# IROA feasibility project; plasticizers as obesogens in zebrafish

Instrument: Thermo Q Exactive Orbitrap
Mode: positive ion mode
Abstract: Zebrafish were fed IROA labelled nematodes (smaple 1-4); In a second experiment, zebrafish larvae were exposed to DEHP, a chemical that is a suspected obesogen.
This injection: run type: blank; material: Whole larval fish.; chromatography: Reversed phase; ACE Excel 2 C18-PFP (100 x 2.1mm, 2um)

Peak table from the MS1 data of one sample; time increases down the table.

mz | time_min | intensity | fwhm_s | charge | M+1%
195.174 | 8.96 | 5.5e4 | 2 | - | -
213.185 | 8.96 | 4.4e4 | 2 | - | -
331.208 | 8.97 | 1.3e5 | 4 | 1 | 23
73.532 | 8.97 | 6.9e4 | 2 | - | -
309.226 | 8.97 | 1.4e5 | 5 | 1 | 17
365.119 | 8.97 | 9.6e4 | 2 | 1 | 18
326.253 | 8.97 | 4.0e4 | 5 | - | -
343.172 | 8.97 | 4.5e4 | 9 | - | -
285.130 | 8.98 | 1.8e5 | 3 | 1 | 13
153.054 | 8.99 | 1.8e5 | 10 | - | -
82.019 | 8.99 | 3.8e4 | 12 | - | -
73.532 | 8.99 | 6.6e4 | 2 | - | -
265.104 | 8.99 | 5.8e4 | 5 | - | -
111.117 | 8.99 | 4.5e4 | 7 | - | -
83.517 | 9.00 | 6.8e4 | 2 | - | -
82.022 | 9.00 | 2.1e5 | 17 | - | -
88.076 | 9.00 | 1.4e5 | 27 | - | -
129.127 | 9.01 | 1.2e5 | 7 | 1 | 11
99.014 | 9.01 | 8.3e4 | 18 | - | -
90.503 | 9.02 | 9.6e4 | 9 | - | -
102.006 | 9.02 | 8.9e4 | 7 | - | -
363.236 | 9.02 | 7.2e4 | 4 | 1 | 19
327.177 | 9.02 | 5.0e4 | 2 | - | -
321.130 | 9.02 | 3.6e4 | 3 | - | -
221.609 | 9.03 | 1.0e5 | 2 | - | -
225.112 | 9.03 | 5.5e4 | 3 | - | -
70.514 | 9.03 | 4.8e4 | 1 | - | -
207.158 | 9.04 | 3.0e5 | 2 | 1 | 12
82.022 | 9.04 | 2.0e5 | 3 | - | -
229.141 | 9.04 | 1.7e5 | 3 | - | -
224.185 | 9.04 | 1.2e5 | 3 | 1 | 13
387.198 | 9.05 | 3.9e4 | 3 | - | -
311.146 | 9.05 | 5.1e4 | 10 | - | -
83.517 | 9.06 | 7.8e4 | 3 | - | -
329.156 | 9.06 | 3.4e5 | 3 | 1 | 16
327.141 | 9.06 | 3.8e4 | 12 | - | -
345.227 | 9.07 | 9.7e4 | 2 | 1 | 20
380.264 | 9.07 | 4.9e4 | 2 | - | -
124.037 | 9.07 | 3.6e4 | 89 | - | -
253.140 | 9.07 | 5.6e4 | 2 | - | -
